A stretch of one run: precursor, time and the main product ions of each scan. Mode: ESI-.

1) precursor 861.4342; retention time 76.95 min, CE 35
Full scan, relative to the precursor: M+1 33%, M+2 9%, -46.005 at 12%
m/e int
379.023 34
478.500 26
559.389 120
580.361 35
612.156 31
648.183 28
698.537 24
755.634 33
759.090 20
773.972 22
784.542 26
801.737 77
803.530 22
811.480 40
815.175 999
846.586 26

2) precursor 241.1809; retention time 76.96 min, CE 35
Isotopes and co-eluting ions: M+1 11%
m/e int
114.930 34
167.096 176
195.152 72
197.169 21
221.184 37
223.224 999

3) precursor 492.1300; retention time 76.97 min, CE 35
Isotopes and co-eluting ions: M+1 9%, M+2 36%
m/e int
454.199 417
455.317 175
456.275 999

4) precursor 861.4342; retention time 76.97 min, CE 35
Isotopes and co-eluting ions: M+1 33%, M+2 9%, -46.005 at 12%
m/e int
386.206 24
536.817 30
559.558 117
619.916 78
665.386 61
718.320 50
744.113 31
777.919 27
794.257 31
802.607 102
804.827 36
815.350 375
816.255 999
829.524 46
844.458 140
845.499 57

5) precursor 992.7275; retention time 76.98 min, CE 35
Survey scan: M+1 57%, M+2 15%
m/e int
281.125 667
545.980 401
607.049 453
617.134 395
696.294 145
718.156 385
742.546 133
814.689 156
818.009 999
835.392 247
858.082 554
860.473 134
876.811 538
892.597 329
905.516 146
935.248 663
946.574 284
947.611 327

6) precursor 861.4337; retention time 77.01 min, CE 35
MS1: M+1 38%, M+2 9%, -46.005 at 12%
m/e int
517.448 27
559.127 165
626.610 51
635.392 29
801.488 36
815.342 999

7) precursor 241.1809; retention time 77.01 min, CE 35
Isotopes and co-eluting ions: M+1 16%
m/e int
114.975 29
167.058 226
195.176 39
197.101 29
221.197 34
223.133 999

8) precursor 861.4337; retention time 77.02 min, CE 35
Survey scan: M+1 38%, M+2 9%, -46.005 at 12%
m/e int
484.325 61
493.162 36
559.247 73
560.162 26
572.148 26
691.340 29
700.267 77
706.646 20
774.463 57
775.447 76
811.621 190
815.455 220
816.279 999
817.593 33
818.937 54
826.381 22
831.623 85

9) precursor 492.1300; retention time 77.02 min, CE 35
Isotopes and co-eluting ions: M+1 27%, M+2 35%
m/e int
454.233 402
455.349 150
456.257 999

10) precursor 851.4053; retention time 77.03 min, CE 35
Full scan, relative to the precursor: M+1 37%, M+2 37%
m/e int
253.036 46
379.123 89
397.328 217
415.231 24
480.572 21
541.274 21
559.213 999
577.347 169
804.902 41
813.587 33
815.008 106
815.661 109

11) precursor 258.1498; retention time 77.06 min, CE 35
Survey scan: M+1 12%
m/e int
140.096 28
214.148 999

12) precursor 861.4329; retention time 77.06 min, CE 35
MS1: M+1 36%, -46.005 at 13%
m/e int
462.377 20
474.885 35
529.441 78
555.384 20
559.271 92
560.211 43
578.389 30
684.332 26
690.628 36
746.401 31
760.954 35
800.453 33
801.851 70
802.574 27
815.519 675
816.262 999
817.064 22
824.761 39
828.697 28
843.500 74
844.305 141
847.850 42

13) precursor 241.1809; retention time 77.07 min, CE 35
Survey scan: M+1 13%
m/e int
114.888 26
167.132 252
195.236 43
197.003 45
221.232 35
223.219 999

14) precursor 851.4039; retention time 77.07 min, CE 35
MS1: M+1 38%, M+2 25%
m/e int
252.953 42
379.200 63
397.242 144
559.226 999
577.336 70
635.233 53
674.672 21
806.385 22
812.615 22
814.761 32
815.404 107

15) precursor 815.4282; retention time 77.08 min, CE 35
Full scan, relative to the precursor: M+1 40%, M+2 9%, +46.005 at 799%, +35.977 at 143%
m/e int
252.875 25
397.307 121
559.274 999
577.347 107
685.107 22

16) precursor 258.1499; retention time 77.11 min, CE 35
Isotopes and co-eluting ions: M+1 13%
m/e int
140.029 22
198.167 22
214.214 999

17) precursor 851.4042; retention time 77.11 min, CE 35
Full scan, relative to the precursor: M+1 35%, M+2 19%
m/e int
378.986 38
397.203 57
559.308 999
577.215 77
635.234 22
812.785 27
813.603 21
815.292 189
833.790 23

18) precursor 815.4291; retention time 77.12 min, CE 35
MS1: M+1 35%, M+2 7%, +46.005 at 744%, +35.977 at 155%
m/e int
249.100 29
379.119 30
397.217 100
456.048 37
467.113 22
484.185 34
506.194 23
539.522 40
541.175 35
542.804 75
559.170 999
559.876 23
577.177 72
697.739 23
727.755 49
756.457 31
768.976 46
777.440 29
797.070 76

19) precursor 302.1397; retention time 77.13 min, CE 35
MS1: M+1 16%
m/e int
258.136 999
281.211 23

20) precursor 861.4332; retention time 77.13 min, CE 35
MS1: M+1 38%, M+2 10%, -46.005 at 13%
m/e int
430.353 82
456.173 178
556.570 69
560.527 202
580.250 69
608.124 75
624.643 242
645.418 134
660.973 75
677.853 140
700.324 159
731.627 81
743.619 101
757.429 140
772.294 49
773.757 561
775.021 191
776.322 133
795.375 88
801.456 312
803.721 94
805.732 127
816.810 999
817.481 927
827.092 549

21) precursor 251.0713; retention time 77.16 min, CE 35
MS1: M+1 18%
m/e int
110.092 34
123.902 36
149.157 51
155.095 83
160.894 76
172.098 55
178.971 43
180.053 65
181.830 24
183.117 168
184.777 36
188.078 23
193.083 23
194.132 36
203.037 27
205.029 41
206.080 71
207.184 723
208.135 239
209.191 705
213.053 45
214.909 999
223.214 436
232.162 161
233.094 339

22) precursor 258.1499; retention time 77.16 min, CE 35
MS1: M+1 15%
m/e int
140.094 25
198.180 29
214.228 999

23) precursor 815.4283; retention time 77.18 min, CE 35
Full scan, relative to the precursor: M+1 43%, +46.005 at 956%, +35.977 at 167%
m/e int
245.234 27
253.263 75
379.131 33
397.210 82
461.246 25
484.454 40
559.192 999
577.301 63
635.215 43
768.695 41

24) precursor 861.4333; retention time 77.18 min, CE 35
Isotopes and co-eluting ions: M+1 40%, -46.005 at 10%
m/e int
350.409 48
379.343 142
417.678 32
528.518 67
555.521 34
559.278 48
562.648 145
649.626 50
653.315 147
681.623 72
727.616 141
730.750 56
735.056 129
746.431 48
776.530 51
788.595 171
802.482 166
804.591 48
811.252 48
815.251 46
816.679 206
817.483 999
827.633 199
828.540 156

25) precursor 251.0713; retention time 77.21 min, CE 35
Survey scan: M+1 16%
m/e int
81.022 64
85.028 88
111.044 159
127.122 40
142.935 88
148.944 70
152.935 151
154.937 108
164.962 111
169.141 50
171.982 98
174.146 91
179.029 57
181.135 171
183.055 77
184.902 43
189.188 133
192.930 128
195.105 403
207.227 614
208.125 291
209.187 694
214.810 810
222.087 999
223.072 531
223.943 40
233.196 699
235.105 125

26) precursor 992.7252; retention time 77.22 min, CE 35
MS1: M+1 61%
m/e int
509.747 111
551.233 97
641.821 127
742.159 76
946.167 999
962.984 215

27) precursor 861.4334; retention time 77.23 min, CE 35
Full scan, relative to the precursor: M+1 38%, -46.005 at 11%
m/e int
311.365 73
516.148 52
555.670 153
610.551 157
682.654 51
683.481 73
697.965 103
775.599 70
776.555 67
787.232 118
795.785 181
802.523 77
803.833 99
805.104 32
816.791 999
817.598 108
819.768 47
827.332 282
828.416 115
844.620 187
845.716 88

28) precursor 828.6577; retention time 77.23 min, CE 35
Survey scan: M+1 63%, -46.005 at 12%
m/e int
322.862 303
416.512 48
439.404 106
470.245 96
473.210 111
484.057 103
498.170 62
525.043 111
527.401 59
532.530 117
563.190 53
575.504 301
630.529 174
653.274 163
696.719 48
706.187 177
708.115 151
754.216 48
760.244 265
764.011 74
768.296 48
781.949 603
782.685 999
792.910 49
805.298 143
811.158 90
814.251 43
827.076 80

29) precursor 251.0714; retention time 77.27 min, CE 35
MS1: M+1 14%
m/e int
113.021 32
117.910 46
129.827 50
145.921 79
149.160 50
166.111 45
171.957 32
179.118 83
180.128 41
180.986 97
182.960 27
184.927 46
194.189 26
195.145 84
205.076 95
206.085 323
207.190 999
208.220 448
209.248 275
210.130 30
214.924 894
215.828 122
223.170 208
224.133 32
233.230 174
234.997 48
236.139 32

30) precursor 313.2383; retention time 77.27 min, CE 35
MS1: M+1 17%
m/e int
171.111 153
183.098 56
185.077 169
197.153 21
199.135 56
201.070 606
215.106 31
239.119 25
265.311 20
269.301 53
277.237 334
293.290 133
295.217 999

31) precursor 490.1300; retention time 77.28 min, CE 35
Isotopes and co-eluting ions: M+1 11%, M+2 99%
m/e int
452.340 27
454.190 999
455.260 46

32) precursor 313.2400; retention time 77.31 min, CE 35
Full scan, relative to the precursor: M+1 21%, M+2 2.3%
m/e int
125.083 27
154.977 34
169.091 110
171.074 162
181.170 38
183.149 42
185.176 179
194.932 22
199.171 48
201.140 674
211.120 48
233.260 21
251.251 86
267.335 23
269.194 74
269.988 21
277.266 369
293.294 147
295.310 999
296.225 24
297.324 23

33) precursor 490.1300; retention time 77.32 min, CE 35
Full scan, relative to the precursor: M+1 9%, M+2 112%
m/e int
452.260 33
454.259 999
455.208 48

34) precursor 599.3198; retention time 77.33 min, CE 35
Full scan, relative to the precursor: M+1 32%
m/e int
241.053 637
253.725 41
282.231 44
283.334 999
290.226 28
308.109 108
315.112 68
352.318 28
383.443 35
410.166 47
419.271 758
434.432 37
437.312 77
469.270 210
479.224 24
495.508 26
498.184 53
513.226 63
535.111 78
537.344 34
541.409 35
552.642 25
553.334 69
561.758 45
563.167 116
577.438 77
580.386 21
581.412 803

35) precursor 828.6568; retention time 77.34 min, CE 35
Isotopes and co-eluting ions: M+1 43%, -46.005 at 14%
m/e int
245.137 72
307.181 56
432.001 36
508.713 217
517.208 21
565.230 38
572.484 61
665.439 23
682.468 60
772.622 122
781.968 154
782.815 999
791.811 23
792.532 68
793.766 27
796.571 36
810.414 147

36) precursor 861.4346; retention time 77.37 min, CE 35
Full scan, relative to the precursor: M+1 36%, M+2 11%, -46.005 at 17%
m/e int
340.278 24
457.372 31
458.440 47
505.114 25
507.451 38
525.450 64
555.558 38
563.064 26
737.917 79
756.218 54
773.583 55
792.784 154
800.511 231
805.659 124
815.334 999
817.467 62
824.786 34
842.232 132

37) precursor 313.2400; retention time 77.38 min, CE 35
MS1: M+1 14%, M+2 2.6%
m/e int
169.070 87
171.099 113
181.171 65
183.168 75
185.118 142
195.211 23
199.063 90
201.167 506
211.202 24
215.179 109
251.317 51
268.338 25
269.159 83
277.333 368
293.224 195
295.222 999
296.254 25

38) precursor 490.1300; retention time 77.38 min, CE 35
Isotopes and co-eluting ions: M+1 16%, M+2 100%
m/e int
452.243 25
454.242 999
455.315 22

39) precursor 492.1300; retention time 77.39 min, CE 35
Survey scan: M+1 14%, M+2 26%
m/e int
383.297 82
384.245 20
446.024 23
454.234 446
455.247 184
456.319 999
457.267 32
474.216 27

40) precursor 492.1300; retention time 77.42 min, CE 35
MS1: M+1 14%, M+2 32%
m/e int
383.265 101
445.836 21
454.195 403
455.297 280
456.222 999
457.296 22

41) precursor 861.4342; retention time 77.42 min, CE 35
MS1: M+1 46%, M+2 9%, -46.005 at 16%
m/e int
425.221 49
451.261 37
476.134 55
507.908 95
526.385 32
549.580 54
565.157 91
601.947 34
651.229 95
700.821 27
712.704 55
739.451 21
774.916 42
779.898 99
780.870 26
800.553 257
801.680 122
804.686 175
808.510 30
813.808 59
815.285 999
815.927 25
823.163 36
842.517 89
843.421 38

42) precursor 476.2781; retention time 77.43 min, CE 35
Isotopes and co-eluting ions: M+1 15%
m/e int
279.285 999
440.011 45

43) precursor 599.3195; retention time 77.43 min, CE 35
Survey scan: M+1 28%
m/e int
223.172 64
241.072 664
259.978 28
271.917 27
275.927 24
277.173 30
284.305 54
288.137 28
308.091 46
315.244 91
321.396 42
368.674 22
411.354 22
419.351 363
437.467 109
458.522 61
469.395 31
479.473 143
481.563 66
485.561 23
509.381 121
536.943 25
539.583 65
547.582 33
553.174 111
555.904 51
563.188 88
581.453 999

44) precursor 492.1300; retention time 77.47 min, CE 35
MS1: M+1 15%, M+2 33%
m/e int
383.419 95
454.180 549
455.335 202
456.236 999

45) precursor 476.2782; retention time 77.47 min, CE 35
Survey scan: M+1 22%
m/e int
214.041 31
279.334 999
440.065 34
458.199 23

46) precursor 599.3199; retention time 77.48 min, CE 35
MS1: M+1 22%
m/e int
239.848 22
241.099 430
282.276 53
315.146 132
419.207 414
419.828 40
437.419 143
449.354 37
453.468 25
469.443 37
479.362 86
483.524 33
503.377 38
509.088 41
553.139 161
553.836 31
555.348 37
561.460 37
563.199 47
564.068 29
581.417 999

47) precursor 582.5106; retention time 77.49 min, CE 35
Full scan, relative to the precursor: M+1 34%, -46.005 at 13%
m/e int
508.103 27
519.069 43
536.598 999
538.193 39
546.100 104

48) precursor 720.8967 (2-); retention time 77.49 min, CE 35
m/e int
255.564 98
279.117 77
290.147 611
349.973 64
382.388 64
383.207 60
463.487 42
466.273 40
536.581 119
555.302 46
563.476 82
581.357 999
582.254 124
648.230 37
652.200 75
658.217 77
659.098 77
673.954 144
676.386 164
691.155 40
698.411 51
699.555 49
712.131 47
860.446 559
861.446 150
1151.537 424
1152.513 261
1222.878 51

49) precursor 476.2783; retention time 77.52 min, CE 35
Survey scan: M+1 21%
m/e int
279.284 999
458.878 26

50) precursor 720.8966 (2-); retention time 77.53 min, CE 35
m/e int
290.159 802
291.179 70
493.494 116
496.063 48
503.465 50
560.249 65
581.307 999
582.347 282
583.890 49
594.529 68
611.013 164
612.521 266
633.557 214
634.481 57
646.619 99
651.742 47
664.468 46
673.995 165
702.974 48
712.127 64
740.573 82
743.467 46
860.562 645
861.663 154
1133.598 102
1151.622 217
1152.577 45
1153.199 46

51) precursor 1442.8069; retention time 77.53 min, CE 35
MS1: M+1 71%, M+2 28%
m/e int
1151.477 999
1184.706 239
1232.656 774
1350.344 778

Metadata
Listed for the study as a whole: food metagenome, blank sample
Acquired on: LTQ-FT (Thermo Fisher Scientific)
Sample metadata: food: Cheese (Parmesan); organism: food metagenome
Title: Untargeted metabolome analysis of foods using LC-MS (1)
